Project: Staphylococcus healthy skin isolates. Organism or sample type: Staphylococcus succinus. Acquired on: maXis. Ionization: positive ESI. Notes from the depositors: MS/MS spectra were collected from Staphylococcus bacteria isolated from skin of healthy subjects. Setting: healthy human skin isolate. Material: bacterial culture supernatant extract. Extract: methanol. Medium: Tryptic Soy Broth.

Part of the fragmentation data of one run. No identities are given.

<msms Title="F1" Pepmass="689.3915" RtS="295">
<Mz>129.1076 172.1051 184.1566 214.0721 226.1101 229.1025 229.1475 230.1010 232.1228 242.1022 248.1082 259.0920 266.1254 268.0769 284.2231 295.1302 335.2342 336.2285 345.6652 351.1735 353.2284 353.2728 413.1357 426.1824 441.2668 442.2956 455.1649 474.0933 517.1152 537.2593 563.1202 564.2962 575.2869 629.3386 687.8674 689.3954</Mz>
<int>25 25 19 21 26 42 20 36 28 21 40 26 30 23 21 19 24 26 27 21 29 22 27 24 27 46 23 19 24 27 20 19 20 19 23 100</int>
</msms>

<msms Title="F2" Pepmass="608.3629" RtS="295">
<Mz>167.0789 214.1294 229.1117 230.1187 235.1461 238.1049 239.1183 244.0908 246.1302 273.0836 285.0776 292.1200 295.1421 297.1490 325.1583 335.1368 347.1390 350.2491 365.2553 447.2950 464.2425 471.2385 473.3244 474.3260 500.3076 513.1971 549.3724 550.3741 572.3478 574.1793 579.3265 579.3604 590.3444 591.3474 592.3570 608.3662</Mz>
<int>2 2 3 4 4 2 3 2 3 4 3 2 3 2 6 2 3 2 3 2 2 3 2 3 4 2 2 2 3 3 2 5 7 2 4 100</int>
</msms>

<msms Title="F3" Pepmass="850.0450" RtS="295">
<Mz>120.0768 169.1396 191.9596 213.1628 227.9125 238.1222 243.1263 245.1331 247.0120 261.1687 267.1562 293.1537 306.1109 312.1982 320.9106 340.1265 360.1970 411.9126 419.1642 442.2857 451.9500 452.1774 469.9371 471.9232 527.3111 543.9617 578.2158 666.8215 675.9825 711.4916 751.3476 807.8789 807.9994 808.9636 809.0107 850.0447</Mz>
<int>15 6 5 5 5 5 5 5 7 6 5 5 6 7 7 5 5 5 5 5 8 5 5 5 7 5 5 6 9 5 5 5 100 6 23 23</int>
</msms>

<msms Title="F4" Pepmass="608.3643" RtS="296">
<Mz>130.0509 147.1033 157.0681 169.1293 182.0770 207.1153 229.1571 238.1156 239.1152 261.0879 264.0955 270.0757 297.0952 313.1696 319.1386 320.1593 321.1457 321.6668 325.1506 333.1664 364.1801 385.2487 406.2949 436.2765 500.2966 500.3424 505.3067 542.3163 552.1827 552.3384 590.3486 591.3495 592.3367 593.3455 606.7777 608.3601</Mz>
<int>2 2 2 1 2 2 3 4 2 2 2 2 2 2 1 2 2 1 6 1 1 1 2 2 2 2 2 2 1 2 3 2 1 2 2 100</int>
</msms>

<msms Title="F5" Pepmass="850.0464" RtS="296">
<Mz>120.0823 173.0847 175.9928 197.1270 215.1285 217.1197 223.1099 227.9273 228.9145 229.1549 232.1250 243.1382 260.1177 272.1751 341.2471 391.2295 396.2551 423.3686 431.9310 451.9635 452.1473 472.1989 509.2064 513.3100 543.9550 546.3036 625.3253 655.6676 675.9700 676.0085 685.3776 709.1965 808.0025 808.7483 808.9894 850.0494</Mz>
<int>5 5 11 6 5 5 17 9 7 9 11 5 6 5 5 7 5 6 5 5 5 9 6 7 12 7 5 5 19 12 5 5 100 6 14 33</int>
</msms>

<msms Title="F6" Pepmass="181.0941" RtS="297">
<Mz>106.0637 111.0815 153.1346 154.1028 163.0880</Mz>
<int>67 49 100 40 37</int>
</msms>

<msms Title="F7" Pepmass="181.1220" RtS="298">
<Mz>108.0907 111.0683 117.0743 121.0698 141.9563 153.1055 181.1257</Mz>
<int>12 6 14 23 9 21 100</int>
</msms>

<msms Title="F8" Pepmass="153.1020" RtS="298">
<Mz>152.0711 152.1170 153.0631 153.1012</Mz>
<int>30 17 6 100</int>
</msms>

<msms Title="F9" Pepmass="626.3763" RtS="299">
<Mz>86.0976 197.0057 238.1213 247.1907 254.1200 267.1096 275.0703 293.1178 307.1163 327.2003 342.1765 357.1448 366.2081 397.2517 405.1633 418.2516 430.2336 436.2859 438.2873 492.3256 504.3241 531.1888 535.3258 549.3361 552.3647 572.3270 573.3492 578.3473 590.3294 590.3663 591.3507 608.3569 609.3606 609.8318 624.3682 626.3748</Mz>
<int>3 5 4 3 3 3 4 3 4 4 3 5 3 3 4 3 4 4 4 4 3 4 3 3 4 4 7 4 4 6 8 18 8 4 9 100</int>
</msms>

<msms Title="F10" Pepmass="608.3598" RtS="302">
<Mz>154.0896 197.1362 229.1601 230.1157 238.1127 239.1038 241.8697 259.1067 264.1490 279.1257 292.1314 295.1428 298.1608 319.2520 325.1513 326.1486 335.2421 347.2196 365.2480 398.1461 418.2407 426.2845 437.3071 447.0166 464.2634 473.3149 489.3047 507.2459 560.3419 572.3098 578.3475 590.3002 590.3416 592.3704 606.3077 608.3616</Mz>
<int>2 2 2 2 2 2 2 2 2 2 2 3 2 2 2 1 2 2 4 2 2 1 2 2 2 2 2 2 2 3 2 2 8 1 2 100</int>
</msms>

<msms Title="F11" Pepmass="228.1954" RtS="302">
<Mz>75.0643 95.0888 121.0813 174.1005 181.0920 183.1136 183.1522 193.0890 195.1017 212.1186</Mz>
<int>27 41 63 37 100 55 28 27 43 46</int>
</msms>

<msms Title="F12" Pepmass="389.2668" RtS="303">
<Mz>106.0508 116.0287 158.0990 185.0171 193.1204 223.0616 227.1020 234.9408 238.2120 241.1046 257.2280 258.1204 264.0361 267.2144 279.0236 282.1669 283.1414 284.1402 284.1894 284.2245 285.2263 309.0417 346.2380 353.2440 355.2536 366.1733 370.2130 370.2400 371.2592 372.1379 383.0854 387.1848 387.2405</Mz>
<int>54 4 12 19 15 10 8 12 9 9 10 12 8 12 9 12 16 14 24 100 38 11 7 10 9 10 8 11 10 6 19 10 14</int>
</msms>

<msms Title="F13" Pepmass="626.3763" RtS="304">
<Mz>183.1417 201.1195 227.1508 238.1011 248.0916 254.1078 264.1236 285.9176 309.1964 344.1765 348.1781 353.2893 366.1933 396.9767 415.2215 444.2337 458.1694 473.3522 482.1919 488.2626 489.2891 508.2401 511.3147 542.3229 548.3720 578.3444 590.3465 608.1320 608.3671 609.3622 610.2832 623.0327 623.3068 624.0309 624.3397 626.3768</Mz>
<int>4 5 5 4 5 4 5 5 5 5 5 4 4 5 5 4 4 4 4 4 5 5 5 4 6 10 11 4 28 13 5 5 4 7 5 100</int>
</msms>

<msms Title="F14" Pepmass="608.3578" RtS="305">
<Mz>120.0729 157.1259 208.0953 217.0765 225.1053 229.1647 236.1888 245.1290 247.1246 249.1776 264.0932 325.1002 325.1534 345.0100 352.1750 393.1844 393.2175 394.1931 431.2277 436.2592 485.2639 485.2940 541.3599 544.3611 560.3262 572.3212 572.3560 574.3784 578.3500 579.2897 588.3918 590.2995 590.3469 591.3531 592.2728 592.3206</Mz>
<int>35 43 32 48 34 53 30 34 46 32 72 35 86 36 38 34 40 34 30 34 32 33 33 32 52 32 79 40 70 35 34 35 100 83 34 69</int>
</msms>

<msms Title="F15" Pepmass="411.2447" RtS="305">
<Mz>113.9894 141.0223 213.1224 231.1387 238.1138 251.1669 263.1570 266.1320 267.0491 281.1053 297.1603 301.1925 312.6646 354.2390 359.9994 409.1986 409.3173</Mz>
<int>27 61 100 36 41 26 61 49 56 36 48 28 50 52 29 43 31</int>
</msms>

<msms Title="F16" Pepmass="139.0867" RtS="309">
<Mz>121.0762 139.0875</Mz>
<int>21 100</int>
</msms>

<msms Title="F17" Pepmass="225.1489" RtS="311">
<Mz>121.0827 147.1115 200.9761 201.1320 225.1457</Mz>
<int>10 6 17 6 100</int>
</msms>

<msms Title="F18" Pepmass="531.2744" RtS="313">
<Mz>107.0593 116.0653 118.0874 119.0431 119.0870 133.0669 135.0807 173.0892 229.1572 243.0917 263.0912 263.1268 264.1331 279.1193 281.1396 296.1919 302.1508 303.1285 309.2038 321.1284 327.1736 330.1526 341.2444 345.0580 390.1886 397.2054 398.2159 412.1682 415.2120 416.2108 416.2422 441.2424 471.1621 528.3007 529.1826 531.2788</Mz>
<int>7 9 42 7 100 17 13 8 19 8 6 11 7 6 7 6 6 7 7 5 6 8 6 6 6 7 6 9 26 13 6 6 6 6 5 45</int>
</msms>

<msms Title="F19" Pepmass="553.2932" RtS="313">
<Mz>86.0969 119.0838 120.0870 121.0743 134.0742 135.0813 139.0895 140.0975 168.0602 214.9859 223.8840 229.1534 230.0706 230.1108 243.1341 275.0610 281.1301 320.9151 326.2144 327.1840 328.2153 331.1864 356.1060 360.1653 363.1685 376.0760 377.1274 412.3036 415.1280 415.2119 416.2028 437.1842 437.2003 438.1918 440.1595 551.2790</Mz>
<int>11 55 16 12 11 17 100 14 10 7 13 12 15 21 10 12 31 12 8 9 9 13 10 8 11 13 8 8 10 26 11 8 10 8 14 9</int>
</msms>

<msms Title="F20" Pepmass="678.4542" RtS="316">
<Mz>129.0953 166.0820 166.1395 196.0193 205.1172 229.1007 234.0697 246.1102 252.1522 255.9458 261.1473 278.1307 287.0611 296.1080 339.1645 339.2367 344.1841 352.2648 353.2464 355.2198 372.2588 467.0973 470.1338 503.7195 506.1425 509.4690 521.2596 581.3218 582.4271 597.9548 602.4283 635.0263 642.2917 656.0050 675.2984 678.4593</Mz>
<int>30 18 27 17 26 14 13 18 28 14 20 27 17 14 16 22 18 16 18 20 14 15 24 16 14 17 14 22 14 24 14 18 14 16 14 100</int>
</msms>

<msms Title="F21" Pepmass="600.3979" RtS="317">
<Mz>102.0566 145.0996 193.0841 211.1938 212.1026 216.1297 223.1201 229.1526 230.1112 236.9423 246.1091 256.0887 261.1193 296.2281 298.2404 303.1301 320.0691 341.2509 347.1777 349.2475 367.2550 385.2515 393.2797 406.9948 410.2919 438.2995 456.3056 457.3144 459.2949 527.3404 528.3014 528.3547 529.3427 561.4905 564.3724 600.3901</Mz>
<int>8 30 9 7 11 18 9 12 21 8 16 9 8 8 11 7 12 8 11 64 44 8 13 7 12 45 48 22 11 100 14 16 13 10 14 49</int>
</msms>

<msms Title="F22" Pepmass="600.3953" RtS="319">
<Mz>116.0696 143.0800 145.0996 159.0793 211.2065 216.1035 218.1519 229.1498 230.1116 251.1511 280.2244 287.1713 298.2409 303.1658 305.1801 306.1738 349.2482 367.2583 368.2601 385.2696 386.2739 420.2897 428.3149 438.2958 439.2961 456.3022 457.3055 527.2398 527.3427 528.2921 528.3435 529.3488 582.3743 584.4064 585.3939 600.3916</Mz>
<int>4 8 8 7 5 7 4 10 5 4 8 6 14 18 7 5 32 27 6 12 5 7 5 30 7 54 12 4 100 6 29 12 6 18 4 24</int>
</msms>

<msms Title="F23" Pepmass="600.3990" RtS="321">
<Mz>147.1207 159.0758 165.1454 182.0947 215.1496 228.0730 230.1144 231.0960 239.1472 245.1110 280.2233 298.1698 298.2391 299.2112 299.2443 305.1744 310.2400 349.2448 367.2615 368.2590 368.2820 399.2158 428.2892 438.3010 456.3061 457.3107 504.2474 527.2596 527.3396 528.3220 528.3756 529.3532 565.3915 582.3937 584.3973 600.3993</Mz>
<int>8 8 11 8 13 8 31 9 10 8 23 8 11 11 15 12 9 39 52 15 8 8 8 28 100 15 9 13 95 13 10 26 11 14 10 88</int>
</msms>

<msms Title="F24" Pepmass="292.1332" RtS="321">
<Mz>92.0577 115.1185 155.0691 156.0659 158.0763 165.1206 177.0879 233.1229 243.1114 246.1321 290.1475 292.1329</Mz>
<int>20 14 18 10 14 21 13 5 19 20 15 100</int>
</msms>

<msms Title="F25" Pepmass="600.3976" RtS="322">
<Mz>139.0519 145.0988 160.9973 182.0964 210.0995 221.1407 229.1145 230.1136 255.2460 268.1238 280.1383 280.2312 298.2130 303.1250 303.1660 304.1803 339.2330 349.2402 366.2709 367.2640 368.2701 385.2744 386.2900 425.2917 438.2402 438.3019 448.3117 456.2483 456.3066 457.3142 491.3091 527.3454 528.3398 529.3518 564.3779 597.3444</Mz>
<int>14 17 14 13 13 13 14 40 17 17 15 27 17 14 32 15 15 57 15 73 22 36 12 14 16 63 13 17 65 30 13 100 41 19 20 14</int>
</msms>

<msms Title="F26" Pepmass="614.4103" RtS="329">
<Mz>145.1016 159.0029 159.0777 166.0549 182.0957 185.0918 193.1095 210.0925 216.1299 226.2227 258.1396 285.1596 294.2159 294.2541 303.1638 312.2484 341.2396 353.2763 363.2630 371.2926 381.2706 382.2790 399.2885 406.3074 434.3047 452.2975 452.3117 453.3008 470.3197 471.3335 523.3715 541.3026 541.3536 542.3609 543.3806 614.4102</Mz>
<int>19 10 29 13 10 20 11 12 26 16 11 13 13 12 35 23 9 15 49 12 57 16 26 12 12 26 28 16 70 23 11 31 94 48 15 100</int>
</msms>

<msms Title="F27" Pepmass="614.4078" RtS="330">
<Mz>143.0774 145.0966 182.0931 216.1309 229.1504 230.1104 243.2099 267.2522 294.2487 303.1650 304.1740 312.2518 335.2649 351.2265 363.1762 363.2684 364.2769 381.2726 382.2778 399.2869 406.2915 408.2905 424.3437 428.2462 434.3004 452.3106 453.3036 470.3239 471.2930 471.3257 505.3380 541.3591 542.3630 543.3681 553.0927 614.4136</Mz>
<int>7 7 5 12 6 9 6 5 5 27 5 7 8 5 6 30 9 41 18 14 8 5 5 5 6 20 6 63 5 13 5 100 29 17 5 61</int>
</msms>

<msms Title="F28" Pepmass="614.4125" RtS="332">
<Mz>116.0708 145.0957 159.0732 182.0929 216.1323 230.1135 285.1597 294.2356 303.1656 304.1736 312.2502 363.2611 364.2722 381.2284 381.2789 382.2818 392.1783 399.2764 406.3098 434.2991 435.3061 452.3156 453.3102 454.3382 470.3185 471.3260 500.1204 541.1863 541.2485 541.3596 542.3607 543.3754 578.3912 596.4069 598.4075 614.4094</Mz>
<int>4 5 6 9 7 14 5 9 17 7 16 33 6 5 37 8 5 15 4 11 6 36 9 5 73 18 4 4 4 100 22 10 5 7 10 63</int>
</msms>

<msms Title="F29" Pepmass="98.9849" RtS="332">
<Mz>98.0717 98.9842 99.0552</Mz>
<int>17 100 16</int>
</msms>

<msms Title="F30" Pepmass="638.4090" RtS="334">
<Mz>184.0674 240.1333 279.1605 295.1507 307.1373 313.2505 348.1631 379.1785 393.2583 429.0744 446.2652 450.2505 464.3065 465.3158 505.3733 517.3392 533.3563 553.1035 562.3619 588.3967 618.3846 635.8710 636.2884 636.3951 636.4734 638.4079</Mz>
<int>3 13 4 5 6 3 4 4 5 5 3 3 3 3 3 4 4 3 4 3 5 3 4 71 5 100</int>
</msms>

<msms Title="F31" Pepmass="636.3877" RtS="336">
<Mz>229.0388 257.2135 283.2765 313.2715 315.0237 319.1608 325.1076 325.1378 333.6792 359.1156 391.2543 393.1987 393.2835 410.2399 425.2137 439.0065 443.1316 445.1126 457.3260 464.3160 485.1776 516.2731 525.2480 531.3502 532.3486 560.3701 565.3334 577.3755 579.2946 580.3775 582.3658 588.3629 590.3770 618.3665 619.3644 636.3876</Mz>
<int>8 6 5 10 5 7 5 6 9 6 10 5 14 7 6 8 8 8 6 7 7 7 5 6 6 6 6 7 7 12 6 7 8 14 5 100</int>
</msms>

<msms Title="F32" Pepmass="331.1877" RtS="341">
<Mz>188.0643 202.1251 205.0793 276.1406 276.1669 278.2514 286.1101 295.0612 297.2358 307.1253 311.2663 331.1909</Mz>
<int>5 12 7 5 10 3 4 5 4 5 4 100</int>
</msms>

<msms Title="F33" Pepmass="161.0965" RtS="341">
<Mz>114.0880 161.0949</Mz>
<int>12 100</int>
</msms>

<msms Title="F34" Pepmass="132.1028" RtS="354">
<Mz>86.0937 89.9091 103.0535 132.1040</Mz>
<int>21 11 7 100</int>
</msms>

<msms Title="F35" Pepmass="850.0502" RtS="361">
<Mz>155.0808 175.9802 200.1158 225.9293 227.9389 237.9671 248.9067 255.9284 256.1313 261.1424 276.9668 285.0040 319.9327 326.2242 328.9644 389.9996 431.9421 439.3043 451.9070 523.9331 528.9445 543.9669 563.9567 564.8755 569.9718 588.2411 635.9529 675.9879 678.3435 695.9814 752.3558 807.8601 807.9995 809.0204 846.4818 850.0434</Mz>
<int>12 19 18 12 13 14 15 12 10 15 11 12 25 12 13 13 12 12 12 14 14 17 13 10 10 13 11 43 12 15 10 25 100 61 12 60</int>
</msms>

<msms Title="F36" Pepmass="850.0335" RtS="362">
<Mz>185.0819 226.9989 228.9067 233.9733 240.1319 245.1110 249.8759 252.0132 257.9745 285.0635 285.1084 299.9326 308.7583 340.9174 352.1671 366.1042 409.2585 411.9237 413.2679 420.3288 431.9456 451.8299 451.9355 543.8248 583.9355 611.0235 657.9871 675.9670 775.0535 789.4929 792.9788 807.8943 807.9983 808.9714 809.0145 846.4982</Mz>
<int>8 8 10 5 7 10 6 8 7 5 6 7 5 7 6 6 6 6 6 6 5 7 6 5 5 11 6 17 6 5 5 6 100 7 26 10</int>
</msms>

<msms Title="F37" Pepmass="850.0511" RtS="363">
<Mz>172.0299 206.9920 227.9116 229.1457 236.9637 245.9258 247.9280 258.1405 317.9215 332.1252 333.1410 360.9140 411.9546 428.1992 442.0037 446.2231 471.1524 474.9416 523.9499 543.9336 543.9611 545.1173 563.9630 568.9634 635.9750 650.4017 654.4037 655.9524 675.9765 807.9113 808.0021 809.0016 809.0364 846.5291 847.4705 850.0452</Mz>
<int>6 7 7 10 11 9 10 7 8 12 8 8 10 11 6 8 6 8 10 8 7 7 10 8 9 7 7 10 22 14 100 9 15 11 7 47</int>
</msms>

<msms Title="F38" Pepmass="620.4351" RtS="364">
<Mz>90.0651 126.0545 162.0094 167.1045 175.9815 177.1107 195.1281 228.0673 231.1763 233.1851 243.9425 247.9335 247.9898 249.0034 269.9336 272.1161 275.2523 277.2231 279.2154 307.9667 309.1657 315.1654 315.9514 324.1096 329.9445 373.9585 388.8789 391.9749 397.1996 413.9752 423.0909 477.9637 478.9781 566.2814 603.3929 620.4293</Mz>
<int>10 8 10 11 9 15 9 7 15 10 9 8 9 8 9 8 12 29 9 8 7 9 10 8 11 7 8 7 7 13 7 10 11 13 14 100</int>
</msms>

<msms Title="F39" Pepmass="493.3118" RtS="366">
<Mz>101.0564 166.0896 217.0835 219.1066 229.1561 260.1079 265.0064 277.1720 285.0958 294.1169 299.1620 317.0939 318.1243 333.1634 366.0609 399.7776 453.0963 491.2928 493.3120</Mz>
<int>6 6 6 8 5 7 11 7 11 5 8 7 7 8 3 6 5 7 100</int>
</msms>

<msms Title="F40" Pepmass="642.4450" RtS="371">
<Mz>131.0782 145.0999 159.0892 210.0914 217.1341 232.1082 235.2455 238.8815 245.1004 253.2446 302.1402 303.1699 336.9000 340.2610 340.2897 392.2837 409.3082 410.3378 411.2811 427.3233 455.2464 466.9981 480.3717 481.3440 498.3172 498.3663 499.3559 569.3221 569.3945 570.3546 570.3962 571.3939 582.3193 624.4219 625.4243 642.4401</Mz>
<int>25 31 17 32 25 18 19 18 18 23 29 75 24 18 17 22 68 18 21 20 21 18 32 18 27 56 29 31 100 20 39 37 18 28 17 92</int>
</msms>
